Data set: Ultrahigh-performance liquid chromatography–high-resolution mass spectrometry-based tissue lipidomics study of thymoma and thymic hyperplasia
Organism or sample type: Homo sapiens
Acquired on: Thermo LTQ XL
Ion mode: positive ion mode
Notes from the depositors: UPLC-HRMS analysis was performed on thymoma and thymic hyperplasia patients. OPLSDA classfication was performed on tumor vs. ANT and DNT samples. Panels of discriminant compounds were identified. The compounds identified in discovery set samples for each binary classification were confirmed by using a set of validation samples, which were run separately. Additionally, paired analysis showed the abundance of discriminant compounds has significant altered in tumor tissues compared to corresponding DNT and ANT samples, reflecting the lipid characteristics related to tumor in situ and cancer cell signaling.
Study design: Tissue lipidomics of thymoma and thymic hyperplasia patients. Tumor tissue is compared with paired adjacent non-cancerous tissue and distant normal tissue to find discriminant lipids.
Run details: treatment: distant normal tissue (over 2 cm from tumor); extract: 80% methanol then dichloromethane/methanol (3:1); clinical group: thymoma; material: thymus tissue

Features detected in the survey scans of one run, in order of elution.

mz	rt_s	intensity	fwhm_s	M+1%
229.154	34	1.1e4	7	-
196.892	34	1.0e4	7	-
196.733	34	9.9e3	12	-
524.456	34	8.3e3	5	-
170.032	34	8.2e3	5	-
120.065	35	8.1e4	6	-
123.055	35	5.8e4	6	-
150.058	35	4.8e4	7	-
273.167	35	2.5e4	4	-
133.097	35	2.2e4	4	-
516.328	35	2.0e4	9	-
189.052	35	1.8e4	4	-
133.060	35	1.8e4	6	-
226.951	35	1.5e4	6	-
133.133	35	1.5e4	6	-
453.224	35	1.4e4	4	-
140.068	35	1.3e4	5	-
409.161	35	5.6e4	4	-
811.304	35	5.4e4	4	-
106.049	35	5.0e4	5	-
122.924	35	4.3e4	5	-
290.268	35	4.1e4	5	-
544.359	35	2.3e4	10	50
250.177	35	2.0e4	4	-
453.198	35	1.6e4	9	-
175.118	36	6.3e4	11	-
266.152	36	4.5e4	4	-
244.190	36	2.9e4	4	-
198.704	36	2.2e4	10	-
476.261	36	2.0e4	11	-
528.267	36	1.0e4	7	-
105.041	36	1.0e4	7	-
414.213	36	9.4e3	4	-
147.112	37	5.0e4	10	-
273.254	37	2.7e4	5	-
618.324	37	1.3e4	5	-
432.189	37	1.2e4	5	-
198.709	37	1.2e4	11	-
113.293	37	1.2e4	4	-
546.304	37	1.1e4	6	-
541.308	37	7.8e3	8	-
421.315	38	3.8e4	6	-
710.456	38	3.8e4	4	34
660.442	38	2.1e4	4	-
818.405	38	1.8e4	4	-
156.076	38	1.8e4	10	-
406.350	38	1.6e4	5	-
576.313	38	1.2e4	7	-
560.332	38	9.9e3	6	-
242.211	38	7.3e3	5	-
230.175	38	6.5e3	4	-
196.815	39	3.3e4	10	-
851.392	39	3.2e4	6	38
275.283	39	2.4e4	6	-
108.060	39	2.1e4	7	-
530.272	39	2.0e4	6	-
534.279	39	1.8e4	7	-
273.254	39	1.4e4	9	-
256.227	39	1.2e4	6	-
504.312	39	1.1e4	7	-
135.077	39	8.0e3	7	-
184.169	39	7.0e3	11	-
449.345	39	6.6e3	6	-
288.299	40	4.6e4	4	-
433.252	40	2.7e4	7	-
461.257	40	2.0e4	7	-
794.794	40	1.6e4	7	-
478.318	40	1.5e4	4	-
115.068	40	1.4e4	9	-
532.288	40	8.1e3	9	-
516.269	40	6.3e3	8	-
517.324	40	5.6e3	6	-
644.448	41	7.5e4	4	43
540.303	41	2.6e4	6	-
483.246	41	2.2e4	8	40
304.298	41	2.0e4	5	-
415.194	41	1.8e4	7	-
461.285	41	1.7e4	6	-
104.070	41	1.7e4	14	-
486.282	41	1.5e4	7	-
143.048	41	1.1e4	10	-
446.252	41	9.9e3	9	-
675.438	41	9.3e3	6	-
518.283	41	9.1e3	9	-
529.323	41	8.8e3	12	-
241.437	41	8.2e3	4	-
631.410	41	7.9e3	5	-
719.966	41	7.6e3	7	-
314.268	41	7.4e3	23	-
1011.343	41	6.5e3	4	-
658.464	42	6.0e4	4	36
286.310	42	4.0e4	6	-
274.292	42	3.3e4	7	-
316.284	42	2.6e4	6	-
460.306	42	2.0e4	7	-
455.176	42	1.9e4	9	-
474.282	42	1.7e4	10	-
460.227	42	1.6e4	8	-
170.066	42	1.2e4	12	-
437.371	42	9.9e3	7	-
274.318	42	9.6e3	6	-
460.321	42	9.3e3	7	-
763.489	42	9.2e3	6	96
785.503	42	8.5e3	7	-
1011.940	42	6.1e3	8	-
315.345	42	5.7e3	5	-
198.701	43	1.5e4	3	-
200.237	43	1.1e4	5	-
478.233	43	5.6e3	5	-
256.263	44	3.7e4	6	-
741.475	44	1.7e4	5	-
278.247	44	1.1e4	6	-
294.242	44	1.1e4	6	-
372.258	44	8.8e3	8	-
167.012	44	8.7e3	12	-
320.091	44	7.9e3	4	-
100.111	44	6.6e3	7	-
228.267	44	6.5e3	4	-
117.138	44	7.4e4	12	-
126.102	44	5.6e4	12	-
174.160	44	4.5e4	8	-
145.169	44	4.0e4	6	-
390.356	44	3.9e4	5	-
112.086	44	2.9e4	8	-
111.091	44	2.7e4	6	-
115.122	44	2.0e4	8	-
294.206	44	1.9e4	5	-
280.248	44	1.3e4	5	-
220.112	44	1.2e4	4	-
322.236	44	9.5e3	4	-
332.118	44	8.6e3	6	-
442.257	44	8.2e3	4	-
678.210	44	6.5e3	6	-
352.320	44	6.3e3	6	-
542.322	45	5.1e4	5	27
638.327	45	3.5e4	6	34
280.263	45	2.2e4	6	-
206.096	45	2.0e4	4	-
620.434	45	1.6e4	4	-
664.460	45	1.0e4	6	-
125.107	45	9.1e3	5	-
314.341	45	8.9e3	5	-
240.180	45	8.7e3	7	-
708.485	45	8.6e3	4	-
664.157	45	7.3e3	4	-
146.117	45	6.9e3	6	-
609.387	45	6.3e3	5	-
286.274	46	3.6e4	5	-
730.521	46	2.6e4	5	40
471.377	46	1.2e4	4	-
546.280	46	1.2e4	10	-
314.305	46	8.4e3	4	-
359.325	46	8.3e3	5	-
528.408	46	7.4e3	5	-
137.070	46	6.7e3	4	-
286.238	46	6.6e3	5	-
492.306	46	6.4e3	5	-
146.165	46	5.7e3	6	-
258.279	47	5.6e4	5	10
343.331	47	3.5e4	7	-
329.316	47	3.4e4	4	-
532.382	47	2.3e4	6	-
324.216	47	1.9e4	5	-
576.408	47	1.8e4	6	-
182.103	47	1.5e4	6	-
317.114	47	1.4e4	4	-
509.285	47	1.3e4	6	49
360.346	47	1.2e4	6	-
334.213	47	1.1e4	4	-
636.396	47	8.9e3	5	-
205.085	47	8.2e3	10	-
144.101	47	8.1e3	7	-
572.434	47	6.7e3	4	-
366.299	47	6.0e3	4	-
406.137	48	7.9e4	5	-
488.357	48	4.9e4	5	-
548.272	48	3.6e4	5	-
564.245	48	2.1e4	4	-
427.066	48	1.9e4	4	-
390.109	48	1.8e4	5	-
440.356	48	1.5e4	4	-
484.382	48	1.3e4	5	-
372.309	48	1.3e4	6	-
416.266	48	1.3e4	4	-
428.335	48	1.2e4	6	-
407.135	48	1.1e4	5	-
372.346	48	1.1e4	5	-
352.305	48	1.0e4	6	-
592.368	48	9.4e3	6	-
156.076	48	8.6e3	25	-
158.117	48	6.7e3	21	-
566.320	49	7.5e4	5	28
284.295	49	6.5e4	5	12
502.260	49	4.7e4	8	-
1069.620	49	4.5e4	5	65
356.279	49	4.4e4	5	17
1051.573	49	2.4e4	5	49
370.330	49	2.2e4	6	-
416.336	49	1.6e4	5	-
465.260	49	1.3e4	5	-
